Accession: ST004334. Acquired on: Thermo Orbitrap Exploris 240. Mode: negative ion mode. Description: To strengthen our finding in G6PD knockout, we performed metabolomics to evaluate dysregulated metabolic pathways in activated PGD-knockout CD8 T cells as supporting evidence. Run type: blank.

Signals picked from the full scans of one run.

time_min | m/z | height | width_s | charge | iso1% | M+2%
4.48 | 141.017 | 4.5e5 | 52 | - | - | -
4.48 | 123.902 | 1.5e5 | 26 | - | - | -
4.58 | 188.940 | 4.7e5 | 22 | - | - | -
4.71 | 121.030 | 3.1e5 | 33 | - | - | -
4.77 | 188.940 | 4.8e5 | 11 | - | - | -
4.77 | 228.932 | 2.8e5 | 11 | - | - | -
4.77 | 204.913 | 2.0e5 | 26 | - | - | -
4.77 | 134.866 | 1.8e5 | 26 | - | - | -
4.83 | 89.024 | 4.1e5 | 12 | - | - | -
4.83 | 141.017 | 3.8e5 | 14 | - | - | -
4.90 | 188.940 | 4.9e5 | 8 | - | - | -
4.90 | 228.932 | 2.9e5 | 8 | - | - | -
4.90 | 204.913 | 2.0e5 | 8 | - | - | -
5.03 | 123.902 | 1.5e5 | 21 | - | - | -
5.06 | 171.139 | 2.1e5 | 62 | - | - | -
5.09 | 166.958 | 1.3e5 | 21 | - | - | -
5.12 | 188.940 | 5.4e5 | 14 | - | - | -
5.12 | 204.913 | 2.2e5 | 14 | 1 | 2 | -
5.12 | 240.970 | 1.8e5 | 33 | - | - | -
5.16 | 228.932 | 3.1e5 | 21 | - | - | -
5.19 | 141.017 | 3.9e5 | 10 | - | - | -
5.22 | 188.940 | 5.4e5 | 8 | - | - | -
5.25 | 204.914 | 2.2e5 | 8 | 1 | 2 | -
5.25 | 234.762 | 2.0e5 | 25 | - | - | -
5.25 | 240.970 | 1.9e5 | 8 | - | - | -
5.25 | 230.767 | 1.5e5 | 25 | - | - | -
5.32 | 132.868 | 3.9e5 | 31 | - | - | -
5.32 | 89.024 | 3.9e5 | 21 | - | - | -
5.35 | 94.981 | 4.1e5 | 37 | - | - | -
5.35 | 122.968 | 2.1e5 | 70 | - | - | -
5.38 | 188.940 | 5.3e5 | 16 | - | - | -
5.38 | 134.866 | 4.6e5 | 33 | - | - | -
5.51 | 112.986 | 2.4e5 | 49 | - | - | -
5.51 | 123.902 | 1.8e5 | 16 | - | - | -
5.61 | 230.767 | 1.7e5 | 89 | - | - | -
5.64 | 232.764 | 3.2e5 | 114 | - | - | -
5.64 | 121.030 | 2.9e5 | 39 | - | - | -
5.71 | 94.981 | 3.9e5 | 48 | - | - | -
5.71 | 234.762 | 2.3e5 | 48 | - | - | -
5.71 | 125.900 | 1.3e5 | 104 | - | - | -
5.74 | 134.866 | 5.6e5 | 41 | - | - | -
5.74 | 240.970 | 2.2e5 | 29 | - | - | -
5.80 | 134.866 | 5.5e5 | 10 | - | - | -
5.80 | 132.868 | 5.0e5 | 12 | - | - | -
5.80 | 89.024 | 3.8e5 | 37 | - | - | -
5.84 | 136.863 | 2.0e5 | 66 | - | - | -
5.87 | 132.868 | 5.1e5 | 33 | - | - | -
5.87 | 141.017 | 4.9e5 | 39 | - | - | -
5.87 | 204.914 | 2.0e5 | 19 | - | - | -
5.87 | 123.902 | 1.9e5 | 33 | - | - | -
5.87 | 221.801 | 1.4e5 | 118 | - | - | -
5.90 | 125.900 | 1.3e5 | 19 | - | - | -
5.93 | 188.940 | 4.9e5 | 33 | - | - | -
5.93 | 228.932 | 2.9e5 | 19 | - | - | -
6.00 | 225.796 | 1.1e5 | 112 | - | - | -
6.06 | 141.017 | 5.3e5 | 12 | - | - | -
6.06 | 223.799 | 2.2e5 | 74 | - | - | -
6.13 | 94.981 | 3.9e5 | 31 | - | - | -
6.16 | 234.762 | 2.0e5 | 43 | - | - | -
6.22 | 204.914 | 1.9e5 | 14 | - | - | -
6.32 | 134.866 | 5.2e5 | 12 | - | - | -
6.32 | 228.932 | 2.9e5 | 17 | - | - | -
6.32 | 112.986 | 2.5e5 | 71 | - | - | -
6.32 | 171.139 | 2.1e5 | 66 | - | - | -
6.35 | 240.970 | 2.8e5 | 37 | - | - | -
6.35 | 166.958 | 1.1e5 | 48 | - | - | -
6.42 | 132.868 | 4.8e5 | 46 | - | - | -
6.42 | 89.025 | 3.5e5 | 14 | - | - | -
6.45 | 204.914 | 1.9e5 | 37 | - | - | -
6.48 | 228.932 | 2.8e5 | 29 | - | - | -
6.58 | 141.017 | 6.3e5 | 33 | - | - | -
6.64 | 89.024 | 3.6e5 | 30 | - | - | -
6.67 | 199.171 | 2.1e5 | 34 | - | - | -
6.71 | 293.176 | 1.0e5 | 25 | 1 | 14 | -
6.74 | 171.139 | 2.4e5 | 35 | - | - | -
6.74 | 119.017 | 1.2e5 | 101 | - | - | -
6.77 | 121.030 | 3.2e5 | 71 | - | - | -
6.77 | 241.031 | 1.3e5 | 19 | 1 | 5 | 30
6.80 | 85.030 | 1.1e5 | 17 | - | - | -
6.83 | 265.075 | 7.1e5 | 15 | 1 | 8 | 3
6.83 | 267.091 | 1.1e5 | 13 | 1 | 6 | -
6.90 | 115.077 | 1.4e5 | 60 | 1 | 3 | -
6.90 | 242.177 | 1.1e5 | 5 | - | - | -
6.95 | 141.017 | 1.4e6 | 22 | 1 | 4 | -
6.95 | 132.868 | 2.5e5 | 7 | - | - | -
6.95 | 123.902 | 2.3e5 | 35 | - | - | -
6.95 | 201.026 | 2.1e5 | 8 | - | - | -
6.95 | 217.003 | 1.8e5 | 8 | - | - | -
6.95 | 125.900 | 1.7e5 | 12 | - | - | -
6.95 | 204.971 | 1.4e5 | 163 | - | - | -
6.95 | 181.010 | 1.0e5 | 10 | 1 | 4 | -
7.07 | 141.017 | 1.5e6 | 23 | 1 | 4 | 1
7.07 | 217.003 | 2.2e5 | 21 | 1 | 5 | -
7.07 | 99.006 | 2.0e5 | 80 | - | - | -
7.10 | 89.025 | 4.8e5 | 13 | - | - | -
7.10 | 201.026 | 2.5e5 | 21 | 1 | 3 | 13
7.16 | 240.970 | 3.4e5 | 58 | 1 | 5 | 55
7.16 | 234.976 | 3.2e5 | 22 | 1 | 5 | 38
7.16 | 123.902 | 2.9e5 | 15 | - | - | -
7.16 | 125.900 | 2.3e5 | 15 | - | - | -
